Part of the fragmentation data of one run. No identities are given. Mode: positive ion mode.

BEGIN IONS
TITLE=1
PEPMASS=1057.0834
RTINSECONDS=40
132.898 361
136.072 468
137.077 457
139.090 510
154.083 393
435.686 393
590.825 319
761.149 446
860.638 383
917.688 361
942.972 468
944.008 999
944.990 393
945.957 404
946.080 330
950.480 308
951.045 244
986.134 234
1039.969 319
END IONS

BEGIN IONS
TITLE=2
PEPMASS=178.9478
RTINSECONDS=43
72.099 391
96.944 311
101.004 999
102.997 232
104.048 333
126.965 224
141.935 253
END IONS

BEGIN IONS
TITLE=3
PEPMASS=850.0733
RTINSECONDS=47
93.018 76
182.189 145
315.952 234
429.328 228
447.876 247
471.947 101
538.405 177
561.838 253
583.970 348
660.971 76
807.395 335
807.893 171
807.993 999
810.021 57
812.016 190
END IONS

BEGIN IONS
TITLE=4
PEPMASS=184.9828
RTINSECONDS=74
97.969 619
98.959 999
114.971 554
116.970 434
118.099 217
120.949 434
126.968 662
128.010 109
133.925 337
138.952 565
152.993 565
178.921 391
END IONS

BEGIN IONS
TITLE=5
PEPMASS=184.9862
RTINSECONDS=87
97.968 999
98.965 308
99.949 340
99.967 308
100.941 457
102.928 425
104.961 191
114.956 383
116.970 361
118.968 287
120.947 425
130.954 287
END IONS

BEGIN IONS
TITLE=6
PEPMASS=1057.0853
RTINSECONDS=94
136.077 478
301.137 337
304.833 54
343.223 348
515.538 500
520.031 239
636.934 369
851.999 271
921.761 532
943.991 999
944.986 271
945.992 76
949.534 141
1001.958 195
1021.953 282
END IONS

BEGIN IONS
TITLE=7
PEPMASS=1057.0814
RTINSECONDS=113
134.987 183
136.072 303
148.002 126
532.863 228
570.832 152
664.645 164
927.796 101
930.586 101
936.540 177
936.613 76
943.845 51
943.981 999
944.102 164
944.988 190
945.003 209
945.980 120
946.041 120
946.231 51
946.954 126
947.009 152
998.968 101
1017.612 82
END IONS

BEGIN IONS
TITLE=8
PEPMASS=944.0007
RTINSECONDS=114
188.036 557
364.848 134
422.014 653
486.534 692
514.965 403
553.640 442
555.769 634
561.734 192
567.822 922
588.316 154
660.035 346
684.672 788
687.774 999
694.702 461
703.427 307
706.032 269
727.828 231
729.956 768
732.647 653
746.585 576
755.634 307
755.673 596
773.708 192
810.452 672
868.579 596
END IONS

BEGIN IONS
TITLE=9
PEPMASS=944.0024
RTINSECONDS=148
224.082 477
333.132 55
496.790 377
497.882 522
572.064 233
596.731 311
703.204 133
730.713 377
922.020 200
943.998 999
END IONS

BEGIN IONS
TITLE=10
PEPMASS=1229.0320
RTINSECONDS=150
99.874 510
135.005 680
153.989 914
303.199 701
445.886 765
555.651 489
585.756 956
628.913 255
720.939 850
748.109 383
759.771 871
760.923 404
830.961 149
858.455 383
872.982 850
874.025 744
883.654 510
909.560 340
923.038 595
944.011 553
947.328 468
951.566 616
984.995 574
985.934 850
1000.372 234
1001.185 510
1096.995 446
1229.031 999
END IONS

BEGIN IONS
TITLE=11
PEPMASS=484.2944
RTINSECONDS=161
97.067 126
114.984 137
145.065 117
145.099 91
146.062 120
146.862 120
158.039 131
162.068 172
163.098 134
164.074 108
178.083 117
179.081 70
180.100 105
184.169 178
190.092 158
217.168 96
218.129 111
219.129 131
225.127 137
236.854 137
255.952 143
261.880 126
267.071 129
267.171 999
268.175 386
290.298 88
380.198 102
381.834 85
385.272 210
386.288 102
397.843 82
397.946 108
403.160 114
407.789 126
436.825 102
454.670 140
END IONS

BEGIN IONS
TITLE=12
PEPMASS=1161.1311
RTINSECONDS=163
240.112 999
241.111 317
241.236 54
454.170 177
485.854 161
526.999 113
584.625 220
648.763 183
807.000 150
842.869 113
907.605 107
954.012 140
1023.813 140
END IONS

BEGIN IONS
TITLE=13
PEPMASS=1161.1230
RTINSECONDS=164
124.835 376
240.112 999
242.740 213
454.339 213
527.385 43
590.448 393
622.446 290
637.738 307
734.130 307
739.624 273
796.619 205
801.654 239
818.182 299
818.774 171
829.556 265
896.790 239
905.016 265
1005.889 282
1158.636 77
END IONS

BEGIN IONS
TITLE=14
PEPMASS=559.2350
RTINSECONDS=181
98.097 241
105.061 253
114.094 270
116.113 321
133.990 201
134.059 207
146.999 368
160.077 299
170.054 247
171.067 241
180.001 224
201.104 241
222.979 201
230.128 212
231.126 310
245.910 224
247.098 218
247.143 488
249.153 402
250.161 494
251.169 235
261.149 241
261.857 321
281.271 276
285.059 235
290.885 293
308.063 230
309.068 999
310.074 218
310.731 299
311.077 425
311.113 304
313.083 212
335.779 258
374.919 247
447.050 235
END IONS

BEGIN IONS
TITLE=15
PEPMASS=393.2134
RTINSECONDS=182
66.017 19
96.085 37
98.967 39
102.091 78
116.105 85
123.093 27
123.115 70
145.077 27
149.020 87
170.108 60
184.120 87
184.169 85
192.933 70
194.010 66
202.096 87
210.867 95
215.976 45
219.020 54
224.085 52
233.107 76
236.137 25
240.118 56
261.219 29
265.039 66
266.119 80
284.749 27
309.060 62
316.274 68
316.869 72
334.857 58
357.739 56
361.310 116
393.210 999
END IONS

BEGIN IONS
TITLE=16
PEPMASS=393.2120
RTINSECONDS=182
96.021 146
102.090 184
116.105 137
121.032 221
127.963 207
137.996 132
141.961 146
149.020 193
168.875 184
181.033 207
233.824 52
236.021 179
247.887 198
256.911 189
265.039 122
273.080 160
288.057 42
296.855 170
302.191 66
306.082 127
309.046 141
320.358 160
321.053 179
323.260 85
356.171 137
371.017 184
393.209 999
END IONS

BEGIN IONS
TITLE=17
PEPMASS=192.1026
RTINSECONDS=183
106.063 275
107.069 244
108.084 420
120.078 259
122.055 259
124.040 351
134.058 930
149.078 297
150.016 313
150.092 252
151.939 107
153.969 519
159.099 252
164.071 427
164.103 168
181.069 244
192.105 999
END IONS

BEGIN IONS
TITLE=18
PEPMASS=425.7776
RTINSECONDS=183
102.094 251
123.119 716
125.936 271
126.050 232
145.047 683
149.860 322
162.070 606
184.133 999
202.106 664
203.106 516
215.052 245
217.191 316
221.054 251
228.135 232
230.140 425
262.085 329
281.745 316
284.182 219
284.776 206
284.880 264
285.186 251
285.761 316
297.674 470
301.168 251
304.694 284
317.149 309
324.221 541
325.716 329
337.718 219
344.925 245
367.274 393
367.300 264
368.254 200
375.767 290
384.732 361
407.202 213
END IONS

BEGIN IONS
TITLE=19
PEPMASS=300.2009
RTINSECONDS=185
99.044 318
100.045 311
100.063 53
100.951 271
102.089 807
115.039 245
123.116 265
128.110 291
137.076 331
141.109 258
143.085 86
145.052 999
146.057 298
147.052 112
159.026 205
159.068 490
167.069 351
174.929 199
196.229 132
202.107 820
202.937 79
203.122 470
216.125 278
233.852 278
239.138 185
242.139 291
246.126 311
270.138 192
282.899 318
291.935 112
END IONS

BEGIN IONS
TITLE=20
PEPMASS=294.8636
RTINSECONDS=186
93.934 488
99.042 433
101.023 555
103.098 522
123.115 999
126.056 433
141.071 500
143.090 444
145.044 222
146.050 455
159.061 300
159.109 433
162.075 366
171.938 621
172.981 344
180.068 389
193.052 544
198.948 566
201.022 455
202.109 966
203.065 355
203.102 289
206.074 422
216.119 455
227.141 433
236.116 788
245.157 777
245.848 233
252.018 289
274.958 200
284.189 500
290.902 366
END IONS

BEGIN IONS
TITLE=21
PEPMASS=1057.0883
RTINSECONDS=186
107.968 380
136.077 390
139.076 460
181.052 390
317.110 340
381.841 210
460.772 330
614.136 50
638.864 350
653.557 639
662.620 220
680.673 370
682.174 180
689.827 280
708.758 420
713.727 330
750.522 360
761.269 490
798.091 130
798.979 100
799.024 80
799.756 120
800.426 170
807.050 210
826.686 250
847.839 999
869.993 390
880.988 290
886.099 300
916.289 360
916.621 250
943.998 270
946.005 190
1011.989 190
1052.748 250
END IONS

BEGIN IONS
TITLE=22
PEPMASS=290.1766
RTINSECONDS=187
51.081 368
63.012 219
91.055 973
98.975 412
102.092 394
103.057 421
118.000 315
122.095 324
124.114 508
125.115 526
142.125 394
143.095 745
143.126 412
145.916 61
147.125 473
154.091 552
171.099 289
202.099 368
229.189 543
290.178 999
END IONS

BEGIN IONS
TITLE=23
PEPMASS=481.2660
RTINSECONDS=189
123.053 39
145.049 65
162.941 52
162.961 24
163.108 11
187.076 60
213.224 18
214.892 44
247.035 65
250.848 35
264.065 31
306.260 53
309.371 38
330.899 39
330.975 35
332.879 31
359.239 46
479.684 48
481.264 999
END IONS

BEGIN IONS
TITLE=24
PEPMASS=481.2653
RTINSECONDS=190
114.087 116
123.113 119
130.929 157
136.097 171
139.003 149
145.049 134
152.904 209
156.945 119
159.069 183
164.078 130
194.049 138
198.903 119
208.875 212
239.803 108
256.927 138
263.983 175
265.866 119
273.145 134
277.926 119
296.931 123
337.960 220
346.969 123
358.044 149
359.250 138
360.156 130
390.823 123
392.729 119
399.889 123
407.033 153
421.131 123
421.168 142
437.357 160
440.167 153
462.786 224
470.145 127
481.261 999
END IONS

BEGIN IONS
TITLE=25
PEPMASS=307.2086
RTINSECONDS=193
68.903 169
80.929 124
95.074 263
99.044 442
101.023 65
102.088 224
112.918 194
116.106 229
117.106 273
123.116 318
124.120 164
125.048 55
142.111 219
143.033 209
144.076 119
145.046 999
147.052 194
159.064 169
178.089 149
180.971 144
194.926 189
202.105 447
203.109 179
216.126 263
226.892 224
229.876 149
233.076 159
258.941 89
287.882 179
END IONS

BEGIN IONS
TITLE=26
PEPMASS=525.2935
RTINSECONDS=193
102.094 99
144.068 95
155.070 74
251.062 128
266.197 59
272.899 106
279.022 83
279.192 81
280.027 63
280.970 85
307.990 90
323.787 97
325.738 108
332.875 97
340.948 110
359.096 88
360.886 61
368.878 59
377.084 99
377.285 128
386.843 63
392.832 59
412.994 67
413.269 67
423.143 79
425.177 65
428.858 70
433.229 65
471.540 85
473.262 88
490.158 74
519.296 95
519.473 63
522.962 135
523.718 88
525.288 999
END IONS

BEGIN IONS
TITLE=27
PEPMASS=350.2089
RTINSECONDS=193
95.863 116
118.996 176
121.103 130
123.120 151
143.093 373
145.053 120
149.060 98
159.060 148
162.078 120
202.106 999
203.113 200
216.115 158
218.105 42
265.052 56
342.251 63
344.227 77
348.197 158
END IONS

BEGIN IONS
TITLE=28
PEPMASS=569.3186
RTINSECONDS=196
172.984 547
246.916 358
261.120 679
264.981 829
272.100 584
316.862 566
341.835 999
351.007 698
371.877 547
385.146 754
386.828 622
395.983 566
443.443 528
538.755 584
544.908 641
560.828 415
564.194 283
566.044 660
567.295 377
END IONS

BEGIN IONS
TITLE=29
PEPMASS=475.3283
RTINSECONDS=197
188.090 200
223.139 194
275.942 74
305.150 166
324.934 171
335.119 126
343.043 131
345.059 114
356.867 205
417.927 200
424.828 171
432.790 257
470.236 217
473.297 143
475.326 999
END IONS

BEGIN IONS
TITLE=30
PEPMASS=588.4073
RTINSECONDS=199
282.066 93
282.350 79
294.057 194
298.205 295
305.094 223
309.091 316
314.976 65
319.831 259
378.376 309
379.977 137
396.224 359
399.197 187
410.889 201
414.423 359
446.205 266
452.868 273
537.873 259
588.405 999
END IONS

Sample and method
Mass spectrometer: maXis
Study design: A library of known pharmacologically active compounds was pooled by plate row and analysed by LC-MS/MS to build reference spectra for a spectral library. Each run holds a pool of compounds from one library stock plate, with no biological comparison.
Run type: standard
Extract: methanol
Dose: 10 µM
Dataset: NIH Pharmacologically Active Library
Repository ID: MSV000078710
